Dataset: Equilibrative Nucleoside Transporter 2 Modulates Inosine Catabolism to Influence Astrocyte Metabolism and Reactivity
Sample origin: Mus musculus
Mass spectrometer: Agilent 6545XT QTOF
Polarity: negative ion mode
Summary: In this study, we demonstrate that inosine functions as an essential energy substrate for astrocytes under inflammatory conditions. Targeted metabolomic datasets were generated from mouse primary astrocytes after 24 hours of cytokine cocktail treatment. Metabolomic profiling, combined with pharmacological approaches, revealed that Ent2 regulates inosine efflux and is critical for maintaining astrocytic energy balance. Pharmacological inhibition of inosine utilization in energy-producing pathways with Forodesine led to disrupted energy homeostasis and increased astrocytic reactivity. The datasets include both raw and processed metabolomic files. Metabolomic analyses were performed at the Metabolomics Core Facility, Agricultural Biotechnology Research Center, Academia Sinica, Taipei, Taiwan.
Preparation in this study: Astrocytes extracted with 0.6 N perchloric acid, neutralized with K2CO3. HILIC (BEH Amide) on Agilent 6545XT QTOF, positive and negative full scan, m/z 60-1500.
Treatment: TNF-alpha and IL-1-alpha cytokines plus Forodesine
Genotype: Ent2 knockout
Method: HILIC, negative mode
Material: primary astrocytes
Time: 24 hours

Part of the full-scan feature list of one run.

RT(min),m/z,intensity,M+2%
11.47,258.9,6.5e2,-
11.47,456.1,5.9e2,-
11.47,550.1,4.2e2,-
11.47,617.5,3.7e2,-
11.48,251.0,4.6e2,-
11.48,301.0,4.2e2,-
11.48,78.0,7.7e2,-
11.49,471.3,4.1e2,-
11.50,397.0,4.8e2,-
11.50,544.8,4.6e2,-
11.50,608.1,4.4e2,-
11.52,163.1,4.4e2,-
11.52,404.1,4.1e2,-
11.53,164.0,1.7e3,-
11.53,208.0,6.3e2,-
11.53,475.1,4.2e2,-
11.53,471.5,4.2e2,-
11.53,281.1,4.1e2,-
11.53,467.0,7.0e2,-
11.54,469.1,6.7e2,-
11.56,435.1,2.9e3,-
11.57,272.1,5.1e2,-
11.57,468.7,5.1e2,-
11.57,381.7,4.4e2,-
11.57,484.4,4.1e2,-
11.57,490.1,3.9e2,-
11.57,550.8,3.9e2,-
11.58,463.1,6.5e2,-
11.58,416.1,5.4e2,-
11.58,121.0,1.9e3,-
11.58,260.1,7.0e2,-
11.59,312.0,3.7e2,-
11.60,189.0,8.0e2,-
11.61,303.5,7.2e2,-
11.61,456.1,4.6e2,-
11.61,622.8,3.7e2,-
11.62,463.0,6.9e2,-
11.62,80.9,4.2e2,-
11.62,462.5,3.9e2,-
11.63,544.1,4.2e2,-
11.64,463.0,5.3e2,-
11.65,456.1,4.6e2,-
11.65,372.1,4.3e2,-
11.66,484.1,7.5e2,-
11.67,463.0,7.5e2,-
11.67,544.4,6.2e2,-
11.67,460.1,3.7e2,-
11.68,483.4,9.8e2,-
11.68,469.4,4.5e2,-
11.68,451.7,3.8e2,-
11.68,467.1,7.4e2,-
11.68,623.1,4.0e2,-
11.69,237.6,4.1e2,-
11.70,483.7,1.1e3,-
11.70,281.5,4.4e2,-
11.71,478.4,4.1e2,-
11.72,252.0,1.0e3,-
11.72,436.1,6.8e2,-
11.73,417.1,6.7e2,-
11.73,489.4,5.8e2,-
11.73,617.1,5.2e2,-
11.73,312.1,4.6e2,-
11.74,463.0,5.5e2,-
11.74,382.1,4.0e2,-
11.75,475.1,3.8e2,-
11.76,344.0,4.4e2,-
11.78,146.0,1.1e4,-
11.79,445.0,4.3e2,-
11.82,347.1,4.4e2,-
11.82,282.7,3.7e2,-
11.83,456.2,4.5e2,-
11.85,463.1,5.7e2,-
11.85,489.1,4.9e2,-
11.86,467.1,5.1e2,-
11.88,463.0,7.4e2,-
11.88,467.3,6.7e2,-
11.90,467.3,3.9e2,-
11.90,471.4,3.8e2,-
11.92,233.0,3.8e2,-
11.92,483.1,3.7e2,-
11.93,463.1,5.7e2,-
11.93,451.5,3.8e2,-
11.94,477.4,4.3e2,-
11.95,456.1,4.1e2,-
11.97,469.4,3.9e2,-
12.04,272.1,3.7e2,-
12.11,477.7,8.8e2,-
12.12,147.0,1.1e3,-
12.13,80.9,3.8e2,-
12.18,98.9,2.0e4,-
12.19,463.0,4.9e2,-
12.21,100.9,5.6e3,-
12.21,83.0,1.3e3,-
12.29,85.0,5.1e2,-
12.35,469.1,3.7e2,-
12.38,467.1,4.3e2,-
12.42,463.1,3.8e2,-
12.53,66.0,1.3e3,-
12.59,190.0,4.9e3,-
12.60,463.0,5.2e2,-
12.65,463.0,4.5e2,-
12.75,234.0,1.7e3,-
12.77,80.9,4.0e2,-
13.06,484.1,3.8e2,-
13.09,99.0,4.4e2,-
13.36,283.3,3.7e2,-
13.42,147.0,6.1e2,-
13.42,78.9,3.7e2,-
13.71,83.0,4.0e2,-
14.01,99.0,4.8e2,-
14.07,73.0,5.3e2,-
14.48,283.3,4.1e2,-
14.51,121.0,3.7e2,-
14.55,157.0,4.2e2,-
14.81,73.0,4.5e2,-
14.86,234.0,3.7e2,-
15.00,69.0,3.7e2,-
15.29,69.0,3.9e2,-
15.45,73.0,4.1e2,-
15.67,157.0,4.2e2,-
